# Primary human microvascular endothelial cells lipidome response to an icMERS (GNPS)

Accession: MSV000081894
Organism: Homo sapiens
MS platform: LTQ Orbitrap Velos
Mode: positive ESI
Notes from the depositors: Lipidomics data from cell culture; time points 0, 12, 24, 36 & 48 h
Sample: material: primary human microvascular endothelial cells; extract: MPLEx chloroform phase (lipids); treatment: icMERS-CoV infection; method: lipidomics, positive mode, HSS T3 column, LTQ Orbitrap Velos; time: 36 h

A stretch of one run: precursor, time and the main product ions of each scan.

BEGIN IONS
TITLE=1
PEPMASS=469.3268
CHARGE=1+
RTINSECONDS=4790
167.1760 7
329.2688 100
330.3812 11
382.4139 7
395.2438 6
409.2047 16
427.3949 7
433.4054 11
451.3748 71
452.3630 30
460.8885 16
461.5042 9
END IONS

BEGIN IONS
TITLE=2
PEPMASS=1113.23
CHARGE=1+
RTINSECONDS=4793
225.2698 5
253.2919 3
281.2808 7
370.4028 3
861.6559 4
950.7831 4
1041.8784 3
1053.3530 6
1059.0242 6
1078.3125 6
1094.0092 4
1094.9673 11
1095.6434 25
1096.2919 100
END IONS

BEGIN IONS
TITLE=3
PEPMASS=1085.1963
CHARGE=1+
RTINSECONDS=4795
351.1163 5
403.3488 5
557.5886 5
652.6243 5
731.9008 7
743.6744 5
787.9534 5
797.8899 5
932.8594 7
1025.1184 5
1050.5092 7
1059.1431 5
1067.2572 50
1068.1853 100
END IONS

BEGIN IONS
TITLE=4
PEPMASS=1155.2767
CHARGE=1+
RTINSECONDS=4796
370.2869 9
757.8441 13
809.4390 7
828.1754 10
837.8681 8
865.5118 15
924.0352 10
993.1884 10
1018.8805 16
1057.3282 13
1070.8580 7
1107.4504 11
1128.5242 25
1137.3378 100
END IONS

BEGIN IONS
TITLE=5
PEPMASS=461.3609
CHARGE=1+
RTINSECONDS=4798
85.0562 38
97.1146 3
99.0637 42
113.0720 8
141.0898 82
149.0002 15
155.1093 75
289.0958 100
303.0903 98
307.2065 45
321.2043 33
403.2069 4
443.3365 5
444.2265 3
END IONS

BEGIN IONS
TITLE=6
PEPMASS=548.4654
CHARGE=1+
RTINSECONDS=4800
179.0323 23
390.2835 16
409.3039 30
417.3158 15
488.4178 13
489.3748 19
490.4784 100
502.4655 22
504.2484 12
513.5807 27
530.5787 71
531.3499 68
532.1787 14
539.9942 13
END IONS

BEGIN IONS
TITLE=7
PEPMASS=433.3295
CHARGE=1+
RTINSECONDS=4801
99.0852 18
127.0425 76
141.1709 79
148.9805 22
167.0043 3
273.9265 3
275.1254 100
289.1251 96
293.1750 33
307.2033 31
320.9054 6
322.9835 5
415.4452 8
416.3952 10
END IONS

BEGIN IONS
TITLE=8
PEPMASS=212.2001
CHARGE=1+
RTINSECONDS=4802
58.0251 100
88.0429 7
113.0758 28
118.0283 6
137.1300 11
140.1357 9
150.0742 15
153.1629 18
154.1447 39
166.2056 70
171.1111 15
184.1854 12
194.1833 88
195.1861 85
END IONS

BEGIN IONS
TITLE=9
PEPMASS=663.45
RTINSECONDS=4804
551.3113 16
607.3803 100
608.1684 2
646.7599 11
END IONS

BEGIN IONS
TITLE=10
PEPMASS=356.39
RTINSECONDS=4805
85.1210 29
198.2488 21
199.2453 21
231.2406 21
271.3409 19
282.3461 70
286.2100 20
288.0064 34
288.9886 29
297.0809 100
298.0344 35
301.1013 28
315.2065 44
340.2566 34
END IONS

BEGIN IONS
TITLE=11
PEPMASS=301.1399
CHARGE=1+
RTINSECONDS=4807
154.9402 8
213.0883 11
215.1675 16
227.1299 10
245.2526 13
259.0099 41
259.9069 9
265.1284 14
266.2921 12
271.3064 8
273.1754 11
282.3440 58
283.3325 100
284.2513 72
END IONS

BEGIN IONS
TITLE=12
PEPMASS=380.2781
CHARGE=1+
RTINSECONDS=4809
81.0096 13
244.1459 11
268.3137 6
281.2688 12
292.3131 10
295.3160 7
321.2125 45
322.1911 6
326.0310 13
335.2797 16
348.1473 10
352.1746 9
362.3827 100
364.1160 5
END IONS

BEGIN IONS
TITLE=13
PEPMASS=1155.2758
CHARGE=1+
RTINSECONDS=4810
330.1780 30
356.4419 41
483.1707 36
606.7427 44
749.6159 26
882.3929 29
919.6357 26
921.6432 24
1069.7966 40
1115.2367 29
1121.5588 20
1139.4095 50
1140.4590 100
1148.3038 48
END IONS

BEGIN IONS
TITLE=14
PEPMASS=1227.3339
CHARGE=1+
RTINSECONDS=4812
1192.4154 3
1209.2766 3
1210.4536 100
END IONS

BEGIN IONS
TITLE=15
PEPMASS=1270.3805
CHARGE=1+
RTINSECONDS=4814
456.4494 7
718.0534 8
777.6739 11
904.8051 6
1210.7056 7
1213.3582 6
1216.3081 8
1218.6903 7
1220.1318 8
1235.3254 14
1236.5518 10
1252.3906 9
1253.4612 100
1254.5510 32
END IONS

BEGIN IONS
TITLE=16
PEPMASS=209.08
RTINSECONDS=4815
139.1548 7
149.0101 100
166.9711 63
167.9317 3
191.0429 92
END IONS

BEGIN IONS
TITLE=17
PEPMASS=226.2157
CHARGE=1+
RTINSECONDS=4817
126.0712 19
136.1131 3
141.1565 60
150.1379 4
166.1676 94
167.1198 39
169.1817 69
180.2273 94
185.0653 58
185.9120 4
193.2041 39
196.1703 2
209.2253 100
END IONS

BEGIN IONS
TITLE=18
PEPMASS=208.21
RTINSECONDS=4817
100.1109 98
182.1910 100
END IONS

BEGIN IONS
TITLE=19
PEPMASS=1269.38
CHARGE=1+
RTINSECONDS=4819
309.3633 4
510.5779 4
797.8221 8
1104.5403 6
1151.9117 4
1196.3701 10
1198.6361 8
1209.8624 10
1213.4940 5
1217.7365 4
1234.6218 15
1251.4103 23
1252.5707 100
1253.3757 7
END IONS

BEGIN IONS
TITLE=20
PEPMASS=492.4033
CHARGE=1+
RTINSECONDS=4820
105.1406 10
175.1675 9
208.2574 11
265.0890 9
295.1719 26
366.3575 9
391.2754 15
405.2753 11
434.4005 58
447.4020 100
448.2037 9
474.5215 99
475.4471 57
484.0382 21
END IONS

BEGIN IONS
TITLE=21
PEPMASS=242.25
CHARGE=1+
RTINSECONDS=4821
101.1371 41
168.1826 3
182.0934 79
183.0756 24
184.1927 100
185.1056 3
186.1327 2
187.0142 2
198.1139 5
200.0524 6
207.2661 5
224.2257 12
225.2201 11
226.1814 5
END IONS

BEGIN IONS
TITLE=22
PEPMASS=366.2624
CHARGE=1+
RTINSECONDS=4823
106.1217 8
191.1457 8
254.2278 17
265.2874 8
271.0897 10
282.1788 11
303.9074 11
306.0518 12
307.0801 27
309.1841 100
331.3334 26
338.3449 14
340.0823 59
350.2726 11
END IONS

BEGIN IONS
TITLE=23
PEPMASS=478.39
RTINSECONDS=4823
102.1273 10
103.1306 3
167.9937 11
263.9001 3
304.9028 22
322.9135 21
360.8376 27
370.1090 2
418.8539 7
419.8512 100
END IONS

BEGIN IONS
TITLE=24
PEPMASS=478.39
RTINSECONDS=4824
293.2824 19
309.3019 9
389.3599 12
391.3851 15
415.4278 9
419.6549 45
421.2593 11
432.2831 16
433.4309 13
436.7711 10
446.3406 19
460.3781 92
461.4496 79
478.3930 100
END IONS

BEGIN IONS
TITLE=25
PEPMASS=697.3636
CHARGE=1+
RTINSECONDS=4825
305.3618 15
311.2519 13
323.3240 72
340.0167 26
550.5889 4
552.6595 10
580.7976 17
599.7911 5
608.4973 3
639.0237 8
639.6714 4
641.5349 4
678.7301 14
680.2964 100
END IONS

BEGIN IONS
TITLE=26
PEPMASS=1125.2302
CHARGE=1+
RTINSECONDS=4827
514.7939 5
644.8193 6
784.6948 7
799.9134 4
810.9681 5
827.1427 4
856.1171 5
869.3822 6
936.6790 6
948.8637 10
1065.0863 7
1090.3185 37
1107.4031 42
1108.3273 100
END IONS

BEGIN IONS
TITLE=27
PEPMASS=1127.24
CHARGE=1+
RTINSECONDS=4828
645.6783 6
756.5059 7
789.1179 7
944.8928 5
952.8635 6
980.2966 7
996.5966 10
999.3674 7
1027.9489 8
1040.7528 6
1081.2277 9
1092.3342 10
1109.3715 65
1110.3374 100
END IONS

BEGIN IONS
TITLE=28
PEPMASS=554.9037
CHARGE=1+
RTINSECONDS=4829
270.3038 8
296.3330 3
354.4109 4
414.1024 2
425.3910 2
439.3969 3
470.4021 3
481.4781 2
495.2790 9
496.4053 4
536.5980 38
537.8226 100
538.6765 3
END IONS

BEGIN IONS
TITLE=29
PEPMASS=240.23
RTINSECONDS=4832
86.1113 17
136.1790 11
141.1758 32
151.1408 15
164.2108 20
168.1283 18
179.1575 11
180.1820 91
182.1147 100
194.2383 67
208.2405 8
222.2140 60
223.2073 54
236.1511 19
END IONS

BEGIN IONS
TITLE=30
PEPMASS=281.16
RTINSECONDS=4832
121.9838 9
149.0233 73
150.0265 100
151.0282 67
153.0687 11
155.1885 10
167.0799 12
169.0927 11
END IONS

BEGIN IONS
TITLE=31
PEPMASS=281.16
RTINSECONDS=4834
149.0532 12
150.0069 11
151.1786 15
205.1323 24
206.1166 48
207.1136 100
221.2450 7
237.1998 2
263.2728 18
END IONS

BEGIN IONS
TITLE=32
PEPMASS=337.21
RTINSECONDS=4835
97.0852 30
109.0794 13
116.1149 16
199.1766 26
264.1831 17
272.1537 12
279.0874 43
281.3334 25
294.3517 14
295.3569 20
301.2523 14
309.1408 14
319.3159 100
320.3760 32
END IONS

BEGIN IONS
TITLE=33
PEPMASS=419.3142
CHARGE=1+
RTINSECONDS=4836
149.0231 14
335.8324 2
359.8281 2
360.8381 100
366.1219 2
END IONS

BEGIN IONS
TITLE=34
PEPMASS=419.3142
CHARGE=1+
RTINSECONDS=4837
85.1205 29
113.1377 11
127.1016 70
141.1794 24
149.0896 38
261.2324 20
275.1018 100
289.0827 20
293.2043 19
307.1468 5
324.2130 5
346.3603 6
360.9865 22
363.2896 8
END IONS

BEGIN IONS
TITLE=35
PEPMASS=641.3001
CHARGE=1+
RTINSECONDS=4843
139.1636 2
267.2699 53
283.3423 2
340.0281 28
407.1049 3
499.5600 2
524.7139 5
539.4688 2
552.6271 3
581.6788 4
606.4635 2
620.5302 5
623.0408 13
624.2858 100
END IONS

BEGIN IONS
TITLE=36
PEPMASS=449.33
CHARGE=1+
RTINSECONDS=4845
87.1035 5
141.1825 100
142.1481 66
149.0499 13
193.0189 5
289.2240 48
290.2200 100
291.1624 93
308.1968 31
309.2458 24
389.3766 5
390.0315 4
431.4226 33
432.1508 8
END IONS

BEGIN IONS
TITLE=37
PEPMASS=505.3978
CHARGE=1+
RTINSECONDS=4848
123.0944 16
281.1793 12
283.1486 15
383.2780 12
394.3786 14
445.4133 16
446.4260 23
469.4406 20
470.1319 15
487.3732 100
488.4615 14
489.1074 19
497.1459 24
498.1171 17
END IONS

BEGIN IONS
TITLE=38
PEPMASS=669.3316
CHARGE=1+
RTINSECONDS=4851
277.2335 14
295.3300 61
340.0753 31
547.4951 2
550.9282 11
552.7931 32
566.7707 6
609.8377 3
611.0906 3
627.2170 2
649.8109 3
650.8217 7
652.3102 100
660.0198 3
END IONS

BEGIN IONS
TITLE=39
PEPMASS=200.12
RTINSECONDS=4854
57.0434 6
73.0424 12
103.1346 37
113.9372 6
126.1184 22
137.0400 11
138.1682 9
143.0433 7
158.1333 33
159.0360 48
160.0142 8
164.1544 18
183.1480 100
184.0682 6
END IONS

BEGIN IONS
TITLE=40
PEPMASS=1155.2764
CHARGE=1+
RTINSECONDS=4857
239.2782 17
265.3125 19
527.3343 23
847.1200 20
857.9047 23
959.8644 18
966.2734 21
1004.8776 17
1093.3596 28
1114.3010 23
1118.3885 30
1119.6783 37
1136.9747 45
1138.0542 100
END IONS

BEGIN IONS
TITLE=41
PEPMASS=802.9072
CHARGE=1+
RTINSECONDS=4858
802.5490 1
802.9081 100
803.1381 1
803.2028 1
803.2684 1
803.3392 1
803.4071 1
END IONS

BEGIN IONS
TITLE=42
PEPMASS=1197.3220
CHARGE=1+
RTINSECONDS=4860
587.7344 21
731.9884 48
843.0516 31
992.3596 47
1061.9600 23
1078.9464 40
1113.2264 25
1136.9648 44
1151.3911 38
1162.3771 32
1165.6406 29
1178.6855 48
1179.7212 59
1180.5704 100
END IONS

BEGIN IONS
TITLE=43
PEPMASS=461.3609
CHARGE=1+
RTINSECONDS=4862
83.0883 10
85.1075 43
99.1074 51
141.0971 85
149.1043 12
155.1007 64
167.1206 5
289.1035 100
303.1670 95
307.2609 39
321.1853 34
443.3658 5
444.2316 3
461.3553 2
END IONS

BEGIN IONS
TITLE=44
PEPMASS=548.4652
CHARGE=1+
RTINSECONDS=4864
179.1467 29
265.2351 19
305.3807 14
306.1897 20
316.1528 21
385.2802 14
391.4021 13
463.2251 20
487.3912 14
489.3499 18
490.3856 100
491.3511 24
530.5468 83
531.5403 95
END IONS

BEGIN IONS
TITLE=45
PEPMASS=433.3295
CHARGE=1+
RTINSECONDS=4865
85.0960 51
127.1019 66
141.1817 94
149.0107 30
274.1693 4
275.1655 93
289.1620 100
293.1638 33
307.1812 29
320.9803 6
322.8591 5
375.2920 4
415.2666 9
416.2832 6
END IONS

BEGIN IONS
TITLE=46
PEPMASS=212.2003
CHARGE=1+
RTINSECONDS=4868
58.0885 31
108.1382 8
112.0296 13
123.0882 23
138.1841 16
141.1567 100
152.1258 75
153.1581 20
155.1912 35
166.1522 75
170.1801 9
171.0220 11
194.0987 55
195.1689 58
END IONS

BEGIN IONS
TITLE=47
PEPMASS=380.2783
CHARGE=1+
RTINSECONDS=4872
92.1122 20
109.0276 12
154.1160 12
306.2902 8
320.0954 19
321.2630 71
322.3504 10
323.3265 10
336.2703 18
340.1863 11
344.6914 11
351.3239 9
362.4027 100
363.4077 91
END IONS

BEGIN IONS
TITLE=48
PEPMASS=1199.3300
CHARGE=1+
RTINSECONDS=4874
640.5994 8
916.6811 15
949.9536 14
992.3528 30
1082.6805 8
1087.5597 13
1092.4070 6
1106.0453 18
1113.7349 23
1137.8071 8
1147.2799 9
1160.5746 16
1180.0458 25
1182.0005 100
END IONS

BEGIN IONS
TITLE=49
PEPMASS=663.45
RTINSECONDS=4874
439.2014 4
495.2639 66
551.3268 100
607.3889 55
663.4506 11
END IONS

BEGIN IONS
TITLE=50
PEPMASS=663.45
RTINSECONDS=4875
551.3784 16
607.4399 100
646.8477 9
END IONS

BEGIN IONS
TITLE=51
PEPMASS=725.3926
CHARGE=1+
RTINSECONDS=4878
333.4126 32
340.0728 18
351.3381 91
364.3298 19
365.3962 21
608.7715 100
627.6097 17
638.4318 12
666.6611 19
687.2472 7
706.8683 9
707.8241 40
708.5223 56
717.9241 10
END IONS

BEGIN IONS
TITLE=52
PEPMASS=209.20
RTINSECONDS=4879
149.0348 100
167.0585 47
182.2307 8
191.0337 72
END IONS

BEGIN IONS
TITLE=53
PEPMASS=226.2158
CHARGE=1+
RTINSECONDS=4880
57.9195 18
100.1397 59
123.1627 10
125.1637 6
127.1580 6
152.1597 37
166.1518 100
179.2289 4
180.2329 85
181.1885 10
185.0866 36
186.1053 27
209.2484 78
210.1827 17
END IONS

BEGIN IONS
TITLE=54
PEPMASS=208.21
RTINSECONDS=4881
100.1112 100
END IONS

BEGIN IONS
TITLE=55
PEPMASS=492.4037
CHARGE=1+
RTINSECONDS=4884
307.3415 9
393.2072 9
406.4971 15
432.2917 13
433.0489 16
434.4397 16
435.4708 13
436.3211 15
447.4258 100
464.4657 9
470.5586 11
474.4791 55
475.3772 29
476.3674 13
END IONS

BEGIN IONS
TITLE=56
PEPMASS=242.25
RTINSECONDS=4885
101.1389 35
143.1528 71
169.1541 7
181.0407 7
182.0699 93
183.1343 47
184.2085 100
196.2075 34
197.2218 6
200.1088 7
206.1570 4
210.0193 3
224.1573 23
225.2878 20
END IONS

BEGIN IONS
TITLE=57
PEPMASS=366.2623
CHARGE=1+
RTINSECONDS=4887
194.1911 7
264.2645 13
279.1624 17
282.3521 30
296.3449 7
306.1552 22
307.1240 12
309.0941 100
323.3352 8
331.3259 11
338.2481 8
340.1389 35
348.2363 54
349.3014 71
END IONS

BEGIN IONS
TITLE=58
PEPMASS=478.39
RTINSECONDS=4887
102.1273 8
167.9933 11
245.8868 2
263.9012 2
304.9033 22
322.9141 21
360.8379 24
418.8579 4
419.8511 100
END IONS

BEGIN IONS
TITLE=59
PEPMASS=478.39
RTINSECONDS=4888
102.1204 39
169.1375 16
279.0923 18
343.0934 13
352.6849 12
419.4653 57
420.3171 27
433.3774 12
436.9313 13
443.2255 40
460.3287 100
461.2182 64
462.2596 10
469.8745 20
END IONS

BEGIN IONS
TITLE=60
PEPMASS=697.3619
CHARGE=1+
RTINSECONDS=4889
305.3655 15
311.3842 8
322.3979 4
323.3398 100
340.0911 15
374.1359 4
552.7789 5
573.7985 3
580.8602 23
639.6558 6
641.7780 3
661.7031 5
679.0187 14
680.2895 86
END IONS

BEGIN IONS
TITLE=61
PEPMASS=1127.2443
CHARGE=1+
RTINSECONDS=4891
353.1461 5
489.7546 4
632.9355 4
663.7020 7
757.6217 6
773.0120 5
834.1542 7
990.7458 8
1003.8670 5
1049.9429 9
1091.5332 6
1093.5238 5
1109.4426 71
1110.4062 100
END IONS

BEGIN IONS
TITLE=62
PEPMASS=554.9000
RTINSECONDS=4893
270.3278 2
298.3615 3
424.2428 3
429.3951 2
470.5066 3
494.3077 2
497.4990 6
536.6826 27
537.8306 100
538.5410 5
546.4817 2
END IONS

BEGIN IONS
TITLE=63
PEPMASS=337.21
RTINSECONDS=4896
137.1240 7
145.0813 7
161.1635 9
167.1725 8
171.1741 9
179.2025 16
199.1089 12
277.2242 12
291.9196 12
295.2224 19
296.0935 15
307.1735 15
319.3349 100
320.2964 26
END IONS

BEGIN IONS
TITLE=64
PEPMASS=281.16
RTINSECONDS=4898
105.9075 10
108.0125 9
149.0229 63
150.0263 100
151.0276 67
241.9861 14
244.2914 10
276.1783 11
END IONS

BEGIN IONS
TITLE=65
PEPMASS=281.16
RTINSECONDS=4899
147.1792 2
149.0414 6
150.1107 11
151.0049 17
205.1686 29
206.0955 49
207.0754 100
221.0876 4
222.1109 2
223.1737 2
239.1463 2
245.2171 3
263.1841 18
264.3030 6
END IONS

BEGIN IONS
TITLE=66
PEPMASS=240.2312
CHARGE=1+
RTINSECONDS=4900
86.0622 17
100.1373 58
164.1345 21
178.2307 13
179.1589 8
181.0258 75
181.9476 100
183.1016 15
183.9812 10
194.2228 68
207.2647 12
208.0447 9
221.9778 33
223.1005 19
END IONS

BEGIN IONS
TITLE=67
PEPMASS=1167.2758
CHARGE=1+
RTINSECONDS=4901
361.7390 13
379.3566 12
978.1061 12
1062.3842 13
1080.4379 14
1107.1597 25
1117.1261 11
1121.1050 12
1125.3677 22
1132.7006 14
1137.1455 14
1142.7883 29
1149.3914 100
1150.3455 71
END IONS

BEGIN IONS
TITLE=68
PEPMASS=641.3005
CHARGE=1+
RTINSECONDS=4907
249.2491 8
267.2659 60
283.3371 10
311.3192 3
340.1017 23
510.8131 5
524.6682 3
537.3815 3
551.4997 3
581.6448 3
583.5052 6
622.7533 11
623.8085 35
624.4327 100
END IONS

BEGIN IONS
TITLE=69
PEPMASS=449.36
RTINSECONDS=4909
83.1159 6
99.1152 29
141.1320 100
149.1093 4
150.0983 5
151.0420 4
289.1990 28
290.1787 91
291.1594 95
307.3601 11
308.1714 26
309.3003 40
389.0800 4
431.4420 17
END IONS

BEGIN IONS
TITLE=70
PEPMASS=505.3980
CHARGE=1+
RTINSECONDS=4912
177.1838 10
182.1726 9
253.0862 9
265.1723 10
289.3523 9
407.3098 9
445.7259 25
448.2660 15
451.6662 8
469.4777 13
487.5786 81
488.4316 60
497.2832 28
505.4001 100
END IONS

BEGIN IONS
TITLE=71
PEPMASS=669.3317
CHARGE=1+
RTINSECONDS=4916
151.1953 3
277.2716 4
283.3185 5
295.3244 90
340.0530 26
534.5795 3
538.6789 3
550.8078 10
551.9612 3
552.6509 22
581.4780 5
609.8915 4
650.9129 16
652.1523 100
END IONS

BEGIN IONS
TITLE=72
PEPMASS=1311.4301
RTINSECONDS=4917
819.8844 3
1293.1528 3
1294.5466 100
1295.3533 2
1296.4857 2
END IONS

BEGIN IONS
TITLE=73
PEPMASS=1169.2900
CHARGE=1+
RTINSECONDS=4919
394.3608 46
577.2390 20
593.6021 67
622.1357 30
753.8898 32
928.5468 31
981.4213 15
1050.7932 50
1081.0341 79
1110.5626 17
1133.3279 14
1139.2223 25
1151.4249 60
1152.0820 100
END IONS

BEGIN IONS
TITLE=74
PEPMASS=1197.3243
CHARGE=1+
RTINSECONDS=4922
281.1041 39
323.1976 18
590.8428 17
740.6628 32
952.0220 14
997.3425 17
1112.6727 23
1124.9083 23
1140.1428 13
1144.3330 20
1162.2521 27
1165.7048 36
1179.4528 100
1180.4277 61
END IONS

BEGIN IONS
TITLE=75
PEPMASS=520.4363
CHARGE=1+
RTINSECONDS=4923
280.2419 6
410.3796 6
417.1714 9
428.1709 6
432.1625 7
447.2862 17
460.1700 8
462.3924 19
463.2065 13
484.3060 13
485.2731 8
486.4979 5
503.4820 100
504.4209 5
END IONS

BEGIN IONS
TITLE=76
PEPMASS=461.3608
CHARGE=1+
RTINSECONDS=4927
85.1039 47
99.1055 41
113.0984 8
141.1157 87
149.0214 12
155.1205 64
167.0324 3
288.1329 5
289.2176 100
302.3363 11
303.1999 85
307.1994 46
321.1920 36
403.3029 3
END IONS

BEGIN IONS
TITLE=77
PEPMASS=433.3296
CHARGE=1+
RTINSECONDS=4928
127.1045 76
141.1341 75
149.0462 22
275.1106 95
285.3373 2
287.0027 2
289.2256 100
293.2751 30
307.1564 27
320.9550 7
322.8663 5
375.6606 4
415.3595 9
416.1880 5
END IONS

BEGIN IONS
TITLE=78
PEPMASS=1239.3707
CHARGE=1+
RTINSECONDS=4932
529.3029 21
809.0323 22
870.8795 18
889.5754 58
964.1356 38
1067.3992 19
1069.8959 33
1106.1754 44
1176.1134 32
1184.2532 18
1195.8102 29
1203.8278 23
1221.4084 100
1222.3835 60
END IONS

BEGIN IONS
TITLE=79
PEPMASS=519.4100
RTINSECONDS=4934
249.2665 26
255.1996 25
257.3078 26
362.4095 26
455.5560 31
459.4457 29
461.2294 49
477.2422 70
483.2346 35
501.5597 83
502.3572 100
503.3895 46
509.9568 26
511.3008 23
END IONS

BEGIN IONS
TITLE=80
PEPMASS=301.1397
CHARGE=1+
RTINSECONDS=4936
115.0938 1
179.1683 1
192.9242 1
203.8852 1
227.0192 1
239.2657 1
240.2517 11
241.1526 2
244.9588 5
255.2768 1
259.1920 1
282.9843 6
284.1233 1
301.1382 100
END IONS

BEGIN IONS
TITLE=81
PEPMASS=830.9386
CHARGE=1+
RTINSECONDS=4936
184.0733 1
830.9401 100
END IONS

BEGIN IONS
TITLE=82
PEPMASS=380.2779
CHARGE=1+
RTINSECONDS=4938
163.1120 9
203.2559 10
251.1858 15
295.1011 16
309.8813 8
319.2423 7
320.1749 16
324.2536 19
337.3176 11
338.4058 29
352.2633 13
362.3100 100
363.4443 53
371.8280 11
END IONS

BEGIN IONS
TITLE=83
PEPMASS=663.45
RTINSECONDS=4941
439.2024 6
495.2645 78
551.3274 100
607.3894 52
663.4521 10
END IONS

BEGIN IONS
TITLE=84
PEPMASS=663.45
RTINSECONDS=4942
551.3187 16
607.3975 100
646.7513 8
END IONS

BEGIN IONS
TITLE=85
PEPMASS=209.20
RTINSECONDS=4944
139.1109 7
149.0506 100
167.0987 48
191.0478 73
END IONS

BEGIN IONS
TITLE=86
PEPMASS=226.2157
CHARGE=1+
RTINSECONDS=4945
58.0036 20
138.1039 10
140.1675 18
141.0708 21
152.1960 12
166.0945 55
167.1631 17
168.2140 17
180.1734 81
180.9586 12
184.1100 5
185.0777 28
208.2126 100
209.1477 30
END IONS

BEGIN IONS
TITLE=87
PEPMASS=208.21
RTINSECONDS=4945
207.1949 1
208.1359 1
208.1691 25
208.2055 100
END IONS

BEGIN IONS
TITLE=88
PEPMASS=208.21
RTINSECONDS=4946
55.0378 4
124.0177 6
149.0406 79
152.1747 47
164.0505 7
167.0105 27
168.0513 7
190.1570 15
191.1112 100
END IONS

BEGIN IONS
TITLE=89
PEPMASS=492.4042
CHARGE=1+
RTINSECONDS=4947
236.2398 14
323.3636 14
418.2862 25
430.0272 15
433.1275 14
434.3951 41
435.4724 16
446.8740 29
447.4812 58
457.2216 15
471.0156 14
474.3682 100
475.3259 26
483.9480 18
END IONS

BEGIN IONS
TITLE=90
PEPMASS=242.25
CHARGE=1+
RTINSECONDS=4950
125.1503 2
181.0766 10
182.1031 88
183.0403 21
184.1539 100
197.2167 6
199.9748 7
201.2242 3
208.1801 2
224.2085 13
225.2188 13
242.2500 8
END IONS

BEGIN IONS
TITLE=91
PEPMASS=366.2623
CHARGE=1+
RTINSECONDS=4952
198.2171 13
237.2318 15
279.1401 23
281.3191 19
306.2357 54
308.1797 18
309.0682 78
320.3138 30
324.1641 14
325.3189 25
330.8851 19
340.1642 31
348.3944 100
349.3559 69
END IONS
